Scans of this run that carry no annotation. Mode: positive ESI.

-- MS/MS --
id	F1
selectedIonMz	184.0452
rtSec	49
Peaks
105.003:8 134.999:11 136.000:79 143.019:11
154.010:49 161.029:100 163.995:75 164.991:8
179.040:14 184.045:26

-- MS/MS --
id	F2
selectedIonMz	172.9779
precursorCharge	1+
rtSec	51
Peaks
105.003:14 131.019:14 134.999:39 144.984:8
145.035:20 153.009:23 155.019:5 162.994:100
163.026:9 172.978:6

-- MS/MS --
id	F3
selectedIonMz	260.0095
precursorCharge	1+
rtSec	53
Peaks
134.999:6 162.994:7 190.989:27 200.973:9
218.984:100 231.970:11 232.015:18 241.954:10
249.980:15 260.008:25

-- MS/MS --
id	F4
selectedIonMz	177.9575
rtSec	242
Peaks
91.054:31 95.049:1 119.049:61 122.060:2
132.080:1 135.031:1 136.931:4 150.055:9
154.942:16 172.952:100

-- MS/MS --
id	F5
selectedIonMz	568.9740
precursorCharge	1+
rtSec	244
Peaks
172.952:60 190.963:25 308.944:24 316.994:99
335.005:100 373.021:45 378.950:54 391.031:60
396.961:26 470.997:56

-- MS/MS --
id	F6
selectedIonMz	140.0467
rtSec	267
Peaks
80.945:10 94.065:14 97.028:20 98.955:4
98.984:14 111.968:4 116.966:100 122.060:7
125.023:99 140.047:84

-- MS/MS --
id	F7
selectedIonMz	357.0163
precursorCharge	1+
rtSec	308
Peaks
84.960:24 143.002:24 149.012:30 161.012:50
162.991:25 201.008:31 264.968:28 282.979:100
300.990:52 357.017:92

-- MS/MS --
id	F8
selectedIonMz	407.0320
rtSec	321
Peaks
117.040:23 119.019:26 145.035:100 163.045:26
185.066:29 189.025:18 195.050:31 213.061:41
239.040:26 257.051:22

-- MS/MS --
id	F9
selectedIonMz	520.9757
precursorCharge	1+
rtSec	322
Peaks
143.002:43 161.012:100 186.991:23 205.002:44
223.013:40 248.992:37 267.002:35 346.959:23
404.998:34 423.008:25

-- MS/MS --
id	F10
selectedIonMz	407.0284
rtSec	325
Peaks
117.040:25 119.019:24 145.035:100 163.045:28
185.066:32 189.025:20 195.050:33 213.061:35
239.040:23 257.051:24

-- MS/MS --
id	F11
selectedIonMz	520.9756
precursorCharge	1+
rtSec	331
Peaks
143.002:43 161.012:100 186.991:20 205.002:41
223.013:33 248.992:30 267.002:36 346.959:25
404.998:34 423.009:25

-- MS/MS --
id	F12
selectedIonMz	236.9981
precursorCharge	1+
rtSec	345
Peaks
95.086:2 103.013:24 131.008:2 132.987:100
147.003:9 149.060:3 156.988:3 177.054:3
192.065:20 236.998:31

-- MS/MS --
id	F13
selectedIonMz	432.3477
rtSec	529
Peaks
81.070:9 84.081:11 147.117:9 159.117:7
161.133:37 255.211:21 273.221:50 414.338:100
415.321:8 432.351:59

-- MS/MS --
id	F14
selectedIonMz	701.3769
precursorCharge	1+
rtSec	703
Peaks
185.043:1 203.052:1 251.089:1 259.079:1
347.097:1 365.106:2 371.168:10 421.134:1
539.319:18 701.372:100

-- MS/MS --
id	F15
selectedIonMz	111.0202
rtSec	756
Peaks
78.999:2 83.049:3 87.004:6 88.004:100
89.002:3 91.054:2 93.070:6 97.010:60
98.007:1 106.015:3

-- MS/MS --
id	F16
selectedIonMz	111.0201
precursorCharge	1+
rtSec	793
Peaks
78.999:2 83.049:4 87.004:7 88.004:100
89.002:2 91.054:3 93.070:7 97.010:64
98.007:2 106.015:3

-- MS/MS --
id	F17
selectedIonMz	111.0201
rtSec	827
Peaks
70.065:2 78.999:2 83.049:2 87.004:9
88.004:100 89.002:3 93.070:5 97.010:66
102.956:2 106.015:4

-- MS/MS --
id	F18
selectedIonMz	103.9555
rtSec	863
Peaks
86.060:15 86.096:89 87.044:100 91.931:9

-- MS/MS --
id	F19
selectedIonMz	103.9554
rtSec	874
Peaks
79.085:30 86.097:63 87.044:100 103.956:39

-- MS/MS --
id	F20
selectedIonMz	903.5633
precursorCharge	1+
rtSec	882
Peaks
459.218:28 460.226:100 461.232:15 492.256:35
505.224:21 519.236:30 520.249:43 533.256:9
606.282:44 903.557:65

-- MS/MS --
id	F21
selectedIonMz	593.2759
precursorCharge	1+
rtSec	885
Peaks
79.985:4 109.038:4 109.046:3 135.051:4
253.921:5 310.310:16 431.187:4 505.217:6
533.256:27 593.276:100

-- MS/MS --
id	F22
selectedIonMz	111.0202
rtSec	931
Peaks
78.999:2 84.946:1 87.004:3 88.004:100
89.002:2 97.010:67 98.007:2 98.961:1
102.956:1 106.015:3

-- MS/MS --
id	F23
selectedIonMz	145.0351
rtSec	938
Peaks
71.049:6 85.028:3 97.008:18 99.044:30
100.076:6 103.955:4 121.966:57 122.019:100
127.039:7 145.035:3

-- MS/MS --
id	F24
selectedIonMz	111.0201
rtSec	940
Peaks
70.942:2 79.018:4 83.049:6 87.004:8
88.004:100 89.002:2 93.070:2 97.010:61
98.007:2 106.015:3

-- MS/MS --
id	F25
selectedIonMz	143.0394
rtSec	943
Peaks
70.013:4 78.997:6 79.018:26 88.023:20
97.008:47 97.028:3 102.013:5 118.967:2
120.024:100 125.024:3

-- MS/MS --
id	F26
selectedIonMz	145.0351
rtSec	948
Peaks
71.049:9 81.034:4 85.028:4 97.008:18
99.044:38 103.956:3 121.966:41 122.019:100
127.039:8 145.035:3

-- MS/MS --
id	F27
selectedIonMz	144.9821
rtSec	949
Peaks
71.049:11 81.034:4 85.028:5 97.008:17
99.044:43 100.076:3 103.956:3 121.966:44
122.019:100 127.039:10

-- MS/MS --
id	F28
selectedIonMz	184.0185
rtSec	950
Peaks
97.008:7 99.002:7 115.964:3 117.013:6
135.023:21 151.018:5 158.996:3 161.003:100
179.013:35 184.019:8

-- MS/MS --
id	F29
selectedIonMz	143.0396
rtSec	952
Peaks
70.013:2 78.997:6 79.018:11 88.023:8
97.008:43 97.028:3 102.013:5 120.024:100
125.023:5 138.034:3

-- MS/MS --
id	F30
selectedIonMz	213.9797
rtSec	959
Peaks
72.937:45 90.948:30 108.958:14 113.964:100
131.974:73 162.969:14 162.998:12 174.991:25
181.009:20 186.014:18

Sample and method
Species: Solanum lycopersicum
Mass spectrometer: Q Exactive
Method: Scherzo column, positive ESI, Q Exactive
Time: 2 days post planting
Material: Seedling
Extract: methanol-water (1:1)
Dataset: Tomato Endophyte Positive Mode
